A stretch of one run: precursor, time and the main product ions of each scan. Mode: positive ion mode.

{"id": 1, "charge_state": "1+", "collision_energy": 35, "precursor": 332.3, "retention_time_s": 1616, "data": [[106.9, 54], [126.6, 14], [132.0, 11], [135.8, 21], [136.8, 15], [141.1, 30], [149.9, 33], [164.2, 60], [192.5, 25], [193.2, 22], [200.1, 14], [204.3, 36], [207.1, 83], [217.0, 21], [223.2, 50], [242.0, 17], [253.6, 17], [255.2, 33], [256.0, 46], [261.2, 23], [269.3, 109], [274.3, 53], [287.2, 55], [290.9, 327], [295.1, 36], [299.9, 25], [305.2, 52], [310.0, 28], [311.8, 20], [313.8, 999], [315.1, 38], [316.1, 22], [317.0, 21], [318.0, 33], [321.9, 45], [323.5, 27]]}

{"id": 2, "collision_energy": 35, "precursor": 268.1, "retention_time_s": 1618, "data": [[80.8, 35], [88.9, 54], [94.1, 22], [97.1, 114], [118.9, 20], [120.9, 25], [123.0, 40], [135.9, 44], [140.3, 30], [141.8, 75], [151.9, 18], [159.9, 39], [164.9, 20], [172.0, 44], [175.1, 47], [184.3, 19], [195.6, 76], [198.0, 41], [212.0, 956], [223.2, 224], [224.1, 127], [225.1, 110], [226.2, 213], [226.9, 448], [235.1, 23], [236.0, 49], [239.2, 76], [240.0, 61], [240.8, 104], [244.9, 91], [247.4, 58], [250.0, 999], [250.9, 31], [252.1, 172], [253.3, 62], [268.2, 117]]}

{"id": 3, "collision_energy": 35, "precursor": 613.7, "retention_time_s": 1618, "data": [[221.0, 181], [256.4, 118], [265.5, 117], [305.5, 252], [306.4, 872], [307.2, 999], [309.4, 210], [311.2, 137], [315.3, 144], [349.5, 259], [353.4, 188], [355.3, 311], [366.9, 152], [415.2, 623], [455.0, 585], [484.2, 118], [532.2, 266], [578.2, 267], [585.4, 118], [590.1, 630], [595.9, 852], [596.9, 355]]}

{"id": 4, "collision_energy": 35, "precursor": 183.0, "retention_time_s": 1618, "data": [[104.9, 23], [122.9, 10], [138.9, 14], [141.8, 999], [164.9, 26]]}

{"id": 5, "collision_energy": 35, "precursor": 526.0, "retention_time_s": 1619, "data": [[177.2, 213], [198.9, 109], [221.1, 639], [251.4, 135], [272.3, 102], [279.1, 102], [309.0, 200], [320.9, 57], [327.2, 523], [367.5, 150], [385.2, 466], [394.8, 253], [396.3, 116], [437.0, 213], [480.2, 163], [482.2, 136], [482.8, 421], [490.8, 141], [508.2, 778], [509.2, 999]]}

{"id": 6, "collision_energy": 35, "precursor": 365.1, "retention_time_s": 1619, "data": [[123.0, 55], [156.2, 48], [177.1, 39], [178.9, 277], [198.7, 31], [202.8, 28], [217.2, 36], [245.1, 48], [247.0, 53], [251.3, 53], [254.2, 60], [272.9, 181], [274.1, 28], [291.0, 24], [295.3, 73], [298.8, 28], [300.8, 41], [301.7, 33], [304.4, 169], [307.3, 31], [308.6, 26], [317.2, 35], [319.1, 999], [320.0, 567], [322.8, 68], [323.9, 233], [324.9, 31], [329.6, 146], [335.2, 58], [336.5, 215], [337.8, 129], [341.2, 116], [346.9, 655], [347.7, 308], [349.0, 110], [362.0, 305]]}

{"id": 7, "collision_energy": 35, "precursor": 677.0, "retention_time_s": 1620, "data": [[307.3, 836], [363.0, 665], [513.4, 550], [540.4, 256], [569.6, 719], [607.1, 491], [634.7, 999], [658.9, 258]]}

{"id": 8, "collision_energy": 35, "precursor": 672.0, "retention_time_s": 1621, "data": [[323.3, 181], [351.3, 340], [369.2, 207], [397.4, 238], [415.3, 910], [455.1, 631], [513.2, 999], [567.8, 159], [577.3, 126], [607.4, 562], [625.8, 210], [654.0, 585]]}

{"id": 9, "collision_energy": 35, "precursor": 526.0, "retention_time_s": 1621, "data": [[147.9, 112], [176.8, 247], [234.6, 200], [271.5, 111], [283.7, 240], [288.4, 193], [289.3, 154], [301.1, 199], [309.3, 207], [323.8, 324], [327.3, 511], [341.2, 857], [367.2, 618], [385.2, 363], [394.8, 114], [402.5, 92], [419.9, 210], [437.7, 140], [449.3, 121], [470.6, 134], [479.7, 383], [481.2, 586], [482.3, 556], [507.9, 999], [509.4, 180], [516.8, 303]]}

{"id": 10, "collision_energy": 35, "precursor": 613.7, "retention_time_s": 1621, "data": [[221.1, 101], [222.7, 110], [262.4, 128], [303.3, 122], [305.5, 104], [306.5, 183], [307.3, 999], [349.1, 64], [397.3, 210], [409.0, 38], [415.4, 218], [455.3, 70], [472.9, 254], [484.2, 68], [531.3, 106], [551.2, 102], [552.8, 101], [561.5, 39], [567.4, 70], [577.9, 83], [578.8, 81], [595.9, 127], [596.5, 87], [597.5, 158], [601.7, 397]]}

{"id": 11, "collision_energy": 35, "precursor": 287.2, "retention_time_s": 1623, "data": [[105.0, 76], [108.9, 88], [122.9, 147], [124.9, 52], [137.0, 65], [149.0, 118], [161.0, 112], [162.1, 40], [162.8, 145], [171.1, 39], [174.9, 118], [177.0, 84], [185.2, 47], [191.3, 67], [199.0, 396], [203.0, 66], [204.2, 45], [209.2, 42], [212.9, 102], [215.6, 117], [222.9, 181], [225.0, 113], [227.3, 73], [230.3, 103], [241.2, 54], [242.2, 109], [244.1, 66], [245.3, 175], [247.0, 74], [250.9, 79], [259.0, 161], [259.9, 43], [269.2, 999], [270.3, 145], [271.0, 467], [272.2, 143]]}

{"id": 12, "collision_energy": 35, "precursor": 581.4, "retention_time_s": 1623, "data": [[189.1, 208], [219.1, 270], [221.1, 483], [237.1, 594], [255.3, 108], [265.2, 414], [324.7, 569], [377.3, 195], [393.7, 108], [407.1, 286], [443.1, 268], [489.2, 438], [523.0, 166], [525.2, 674], [535.0, 183], [539.8, 882], [543.7, 498], [548.9, 470], [563.3, 999], [564.8, 498]]}

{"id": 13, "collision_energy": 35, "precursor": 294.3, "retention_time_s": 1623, "data": [[173.1, 17], [231.2, 14], [249.0, 999], [250.8, 12], [252.8, 118], [253.8, 72], [270.7, 18], [275.9, 36], [277.1, 42], [285.8, 11]]}

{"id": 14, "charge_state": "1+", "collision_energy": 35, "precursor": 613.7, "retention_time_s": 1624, "data": [[175.1, 175], [265.2, 36], [306.3, 999], [307.2, 787], [308.1, 102], [324.8, 96], [330.4, 101], [357.0, 128], [370.9, 196], [397.1, 337], [414.9, 202], [455.3, 350], [473.3, 241], [479.9, 75], [550.5, 345], [567.8, 371], [569.9, 107], [572.3, 41], [586.8, 57], [611.8, 164]]}

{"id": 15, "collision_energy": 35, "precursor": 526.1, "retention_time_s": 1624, "data": [[177.3, 98], [221.0, 207], [265.1, 148], [283.3, 103], [308.9, 330], [327.0, 430], [367.2, 999], [385.4, 590], [389.2, 229], [396.2, 89], [426.9, 140], [437.3, 240], [445.4, 81], [479.6, 320], [481.1, 670], [481.8, 198], [487.4, 196], [502.7, 235], [507.4, 252], [509.2, 357], [518.0, 336]]}

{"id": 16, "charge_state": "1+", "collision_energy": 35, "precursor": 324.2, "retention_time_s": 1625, "data": [[212.0, 28], [268.1, 999], [278.9, 12], [283.0, 16]]}

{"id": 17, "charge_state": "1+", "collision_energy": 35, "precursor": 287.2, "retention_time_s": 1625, "data": [[93.0, 71], [95.0, 116], [107.0, 68], [109.0, 158], [111.1, 62], [123.0, 125], [125.0, 119], [135.1, 147], [145.0, 214], [149.0, 188], [161.0, 169], [163.1, 292], [171.1, 109], [173.8, 90], [175.2, 111], [177.1, 234], [187.0, 75], [191.0, 85], [199.1, 466], [200.1, 88], [203.2, 83], [225.0, 238], [226.1, 79], [231.1, 369], [243.2, 74], [245.1, 319], [246.0, 319], [251.0, 113], [259.2, 377], [260.0, 68], [269.1, 999], [271.0, 337], [272.0, 159], [273.0, 103], [275.6, 77], [280.4, 65]]}

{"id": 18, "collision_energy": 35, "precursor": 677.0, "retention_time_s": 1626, "data": [[307.0, 287], [537.0, 146], [584.4, 89], [601.1, 276], [640.7, 485], [650.6, 98], [658.9, 627], [662.5, 244], [676.8, 999]]}

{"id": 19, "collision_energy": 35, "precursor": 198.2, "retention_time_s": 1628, "data": [[66.9, 159], [68.9, 444], [70.2, 67], [71.0, 97], [72.0, 118], [78.9, 151], [80.9, 530], [82.9, 989], [85.0, 78], [85.8, 201], [93.0, 312], [94.9, 468], [95.9, 105], [96.9, 999], [100.0, 312], [104.8, 97], [105.9, 78], [106.9, 492], [109.0, 62], [110.9, 241], [114.0, 328], [119.0, 58], [120.4, 57], [121.1, 355], [124.1, 128], [125.0, 256], [128.0, 251], [135.0, 102], [137.9, 70], [139.1, 71], [142.1, 116], [156.2, 77], [156.9, 83], [163.0, 143], [180.0, 214], [181.2, 58]]}

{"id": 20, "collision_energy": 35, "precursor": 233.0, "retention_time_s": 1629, "data": [[115.9, 10], [176.9, 32], [191.7, 999], [194.8, 24], [209.8, 127], [215.1, 26], [217.9, 127]]}

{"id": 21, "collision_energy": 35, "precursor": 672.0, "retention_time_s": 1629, "data": [[309.1, 454], [321.7, 102], [337.4, 150], [353.1, 203], [359.2, 176], [455.6, 150], [535.9, 135], [566.9, 162], [583.2, 114], [627.8, 126], [630.8, 999]]}

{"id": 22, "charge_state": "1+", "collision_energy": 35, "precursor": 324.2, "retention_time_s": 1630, "data": [[212.1, 34], [268.1, 999], [282.9, 18]]}

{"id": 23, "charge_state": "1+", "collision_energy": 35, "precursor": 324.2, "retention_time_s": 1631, "data": [[185.3, 11], [212.1, 20], [213.1, 29], [265.2, 12], [268.2, 304], [269.1, 999], [279.8, 16], [283.3, 17], [284.0, 25], [307.2, 13], [308.3, 17]]}

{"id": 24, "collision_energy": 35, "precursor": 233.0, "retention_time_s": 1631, "data": [[176.9, 34], [191.8, 999], [194.9, 22], [209.7, 146], [215.2, 19], [217.9, 134]]}

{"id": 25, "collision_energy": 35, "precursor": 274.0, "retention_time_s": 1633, "data": [[94.7, 59], [96.8, 43], [110.0, 48], [120.9, 85], [122.2, 100], [123.1, 94], [135.0, 256], [136.3, 177], [137.2, 58], [144.0, 58], [147.0, 48], [149.0, 549], [159.3, 101], [162.0, 64], [163.0, 286], [165.8, 45], [175.1, 156], [177.2, 120], [178.0, 41], [189.2, 180], [195.9, 53], [201.3, 73], [202.0, 61], [203.2, 283], [204.2, 174], [205.3, 44], [217.1, 287], [218.4, 103], [229.2, 181], [231.1, 109], [232.9, 607], [238.1, 106], [246.2, 39], [255.1, 309], [256.0, 999], [258.0, 66]]}

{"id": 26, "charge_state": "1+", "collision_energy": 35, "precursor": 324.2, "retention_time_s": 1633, "data": [[212.1, 34], [213.0, 32], [268.2, 289], [269.1, 999], [282.8, 11], [284.0, 50], [307.1, 40], [308.2, 12]]}

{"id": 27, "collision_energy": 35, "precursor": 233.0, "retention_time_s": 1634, "data": [[171.0, 10], [176.9, 35], [191.7, 999], [194.9, 24], [209.7, 133], [215.1, 34], [217.9, 130]]}

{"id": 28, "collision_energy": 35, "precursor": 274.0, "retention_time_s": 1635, "data": [[80.9, 158], [93.1, 194], [94.8, 324], [95.8, 118], [96.8, 138], [109.0, 181], [121.0, 172], [123.0, 189], [134.8, 901], [147.3, 140], [149.0, 981], [150.1, 121], [157.1, 111], [161.1, 257], [162.8, 563], [164.1, 289], [166.3, 105], [174.0, 131], [175.1, 150], [177.2, 581], [185.1, 204], [189.2, 230], [191.1, 157], [193.0, 122], [194.2, 168], [217.2, 392], [229.1, 103], [231.2, 394], [232.9, 683], [245.9, 422], [246.8, 167], [251.0, 307], [255.1, 629], [256.1, 999], [257.5, 192], [258.2, 206]]}

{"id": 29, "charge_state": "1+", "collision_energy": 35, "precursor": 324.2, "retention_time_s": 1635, "data": [[184.1, 15], [211.9, 22], [212.9, 61], [268.1, 360], [269.1, 999], [270.2, 23], [282.9, 16], [283.9, 33], [289.1, 22], [307.0, 33], [308.5, 12]]}

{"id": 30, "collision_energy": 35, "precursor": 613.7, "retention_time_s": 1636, "data": [[207.1, 103], [219.2, 211], [299.2, 213], [305.2, 291], [306.3, 220], [307.3, 999], [308.2, 879], [309.1, 410], [323.0, 302], [345.2, 156], [349.5, 254], [353.3, 152], [355.2, 284], [397.3, 411], [415.3, 354], [455.2, 557], [472.6, 83], [515.7, 339], [525.9, 112], [568.5, 172], [573.7, 83], [577.4, 404], [578.0, 161], [582.4, 381], [584.0, 113], [594.9, 518], [596.0, 536]]}

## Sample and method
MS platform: LTQ-FT (Thermo Fisher Scientific)
Run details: a blank or control run
Project: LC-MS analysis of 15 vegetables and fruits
